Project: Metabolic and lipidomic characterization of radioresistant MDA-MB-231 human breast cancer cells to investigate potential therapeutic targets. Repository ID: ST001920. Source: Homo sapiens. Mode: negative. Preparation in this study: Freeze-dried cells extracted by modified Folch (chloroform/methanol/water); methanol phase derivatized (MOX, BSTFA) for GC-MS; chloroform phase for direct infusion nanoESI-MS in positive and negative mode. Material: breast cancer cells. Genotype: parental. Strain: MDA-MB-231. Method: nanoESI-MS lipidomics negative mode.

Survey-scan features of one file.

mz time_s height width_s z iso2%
535.5 90 7.0e3 1 - -
835.5 90 5.7e3 3 - -
788.6 90 8.9e3 2 - -
585.0 90 1.2e4 11 - -
885.6 90 9.0e3 8 - -
760.0 90 7.5e3 4 - -
566.4 90 5.7e3 1 - -
785.2 90 5.7e3 5 - -
594.3 91 1.0e4 5 - -
565.0 91 1.0e4 7 - -
583.0 91 5.6e3 23 - -
584.8 91 1.1e4 3 - -
537.1 91 1.3e4 14 - -
565.3 91 9.6e3 3 - -
788.4 92 8.9e3 3 1 -
587.2 92 7.3e3 2 - -
566.2 92 7.2e3 2 - -
563.0 92 1.7e4 17 - -
586.5 92 6.7e3 8 - -
535.2 92 9.1e3 2 - -
610.5 92 6.0e3 19 - -
565.0 93 1.0e4 10 - -
594.4 93 8.5e3 1 - -
561.1 93 7.5e3 11 - -
887.6 93 6.5e3 6 1 -
788.5 93 9.2e3 4 - -
785.8 93 1.0e4 4 - -
558.9 93 6.0e3 10 - -
583.1 93 6.0e3 8 - -
785.2 93 5.7e3 8 - -
608.3 93 5.7e3 8 - -
586.3 94 6.9e3 7 - -
585.6 94 8.7e3 3 - -
747.6 94 5.7e3 7 - -
536.2 94 6.7e3 15 - -
592.3 94 5.6e3 2 - -
786.6 94 8.1e3 1 - -
566.3 94 7.2e3 3 - -
787.1 94 6.7e3 2 - -
585.2 94 1.1e4 1 - -
564.8 94 8.9e3 2 - -
760.2 94 7.4e3 3 1 -
885.7 95 6.9e3 1 - -
534.5 95 5.6e3 2 - -
566.0 95 8.4e3 8 - -
568.2 95 5.9e3 3 - -
610.7 95 6.0e3 16 - -
562.3 95 1.1e4 5 - -
562.0 95 7.2e3 5 - -
610.8 95 6.0e3 21 - -
584.9 96 1.2e4 5 - -
760.3 96 7.7e3 15 - -
863.6 96 5.7e3 7 1 -
886.6 96 5.6e3 5 - -
786.2 96 1.0e4 15 1 -
594.2 96 1.0e4 7 - -
788.0 96 8.3e3 5 - -
558.9 96 6.1e3 6 - -
760.2 96 7.7e3 2 1 -
787.7 96 6.4e3 10 - -
787.2 97 7.1e3 15 - -
759.7 97 6.6e3 6 - -
609.0 97 6.2e3 8 - -
596.3 97 5.8e3 4 - -
568.1 97 5.7e3 6 1 -
534.8 97 8.7e3 3 - -
610.2 97 5.8e3 8 - -
586.0 97 8.6e3 8 - -
587.2 97 7.2e3 2 - -
537.1 97 1.2e4 3 - -
586.9 97 7.3e3 8 - -
536.2 97 6.6e3 14 - -
509.2 97 6.3e3 6 - -
563.9 98 9.4e3 1 - -
616.0 98 5.9e3 8 - -
593.8 98 7.2e3 2 - -
578.1 98 6.4e3 7 1 -
747.6 98 5.7e3 5 - -
786.5 98 1.1e4 6 - -
539.1 98 5.6e3 6 - -
584.9 98 1.2e4 8 - -
759.7 98 6.2e3 3 - -
584.2 98 9.6e3 12 - -
788.3 98 9.5e3 6 - -
788.4 98 9.2e3 6 - -
760.0 98 8.0e3 4 - -
560.9 98 6.6e3 6 - -
558.9 98 6.1e3 9 - -
885.6 98 1.0e4 12 - -
585.7 99 6.1e3 2 - -
885.6 99 8.1e3 4 - -
785.9 99 8.9e3 1 - -
534.6 99 6.4e3 1 - -
608.5 99 5.6e3 6 - -
562.6 100 1.3e4 1 - -
536.8 100 1.2e4 3 - -
586.9 100 7.9e3 9 - -
887.6 100 7.9e3 5 - -
564.1 100 1.0e4 13 - -
563.1 100 1.6e4 10 - -
535.1 100 1.0e4 15 - -
584.3 101 9.7e3 5 - -
760.4 101 6.8e3 4 1 -
566.1 101 7.3e3 7 - -
585.3 101 1.0e4 1 - -
760.8 101 6.6e3 8 - -
789.4 101 5.8e3 9 - -
785.4 101 7.5e3 5 - -
610.4 101 5.8e3 3 - -
583.1 101 5.6e3 15 - -
561.4 101 6.6e3 3 - -
537.1 102 1.3e4 7 - -
535.2 102 1.0e4 3 - -
509.1 102 5.8e3 7 - -
563.3 102 1.7e4 1 - -
787.1 102 6.2e3 3 - -
786.8 102 7.8e3 4 - -
760.3 102 7.1e3 1 - -
559.0 102 6.0e3 5 - -
536.4 102 5.9e3 9 - -
565.1 102 1.1e4 8 - -
562.2 103 7.6e3 8 - -
887.7 103 5.8e3 1 1 -
561.2 103 7.7e3 10 - -
585.9 103 7.5e3 3 - -
585.0 103 1.2e4 7 - -
587.1 103 8.5e3 6 - -
559.2 103 6.0e3 6 - -
788.5 103 9.1e3 5 - -
594.2 103 1.0e4 7 - -
887.6 103 6.7e3 3 - -
786.3 103 9.8e3 4 1 -
535.0 103 9.3e3 5 - -
585.3 104 1.1e4 1 - -
885.6 104 8.4e3 3 1 -
760.2 104 7.8e3 2 1 -
587.2 104 6.6e3 3 - -
537.1 104 1.1e4 5 1 -
562.5 104 8.9e3 1 - -
786.6 104 8.4e3 2 - -
747.6 104 6.4e3 3 1 -
534.6 104 5.8e3 2 - -
760.4 104 8.1e3 2 1 29
887.6 104 6.3e3 1 1 -
566.3 104 6.0e3 4 - -
609.1 104 6.0e3 7 - -
594.9 104 5.7e3 2 - -
537.9 112 1.2e4 4 1 -
594.9 112 7.5e3 8 - -
566.8 112 5.8e3 9 - -
564.6 112 1.0e4 5 - -
760.8 112 6.0e3 5 - -
609.5 112 5.7e3 6 - -
535.7 112 7.9e3 6 - -
586.9 112 6.9e3 5 - -
560.9 112 6.6e3 10 - -
608.9 112 6.6e3 2 - -
566.0 112 5.9e3 4 - -
785.6 112 6.4e3 4 - -
586.6 112 5.8e3 5 - -
563.8 113 9.3e3 6 - -
584.4 113 9.1e3 2 - -
566.0 113 6.8e3 2 - -
585.7 113 6.2e3 4 - -
760.5 113 7.3e3 6 - -
564.8 113 1.0e4 8 - -
887.6 113 6.0e3 2 - -
863.6 113 5.7e3 5 - -
535.9 113 5.7e3 10 - -
561.8 113 5.6e3 2 - -
537.0 113 1.2e4 6 - -
586.2 113 6.1e3 7 - -
885.6 113 7.8e3 8 - -
608.3 113 5.6e3 9 - -
759.7 114 5.8e3 2 - -
785.4 114 6.7e3 6 - -
787.0 114 7.6e3 7 - -
835.6 114 6.3e3 4 - -
585.0 114 1.1e4 8 - -
788.2 114 9.6e3 9 - -
587.1 114 8.7e3 7 1 -
564.0 114 1.0e4 10 - -
747.6 115 5.9e3 10 - -
595.4 115 5.7e3 3 - -
535.3 115 9.3e3 3 - -
594.4 115 9.0e3 1 - -
578.0 115 5.8e3 4 - -
565.1 116 1.1e4 10 - -
885.6 116 8.9e3 5 1 -
609.0 116 5.9e3 5 - -
559.1 116 5.9e3 5 - -
584.0 116 5.6e3 4 - -
585.9 116 6.6e3 4 - -
561.1 117 7.3e3 6 - -
887.7 117 5.6e3 3 - -
785.4 118 6.9e3 3 - -
565.4 118 8.5e3 2 - -
786.4 119 1.0e4 1 - -
595.3 119 5.6e3 3 - -
788.5 119 9.3e3 3 - -
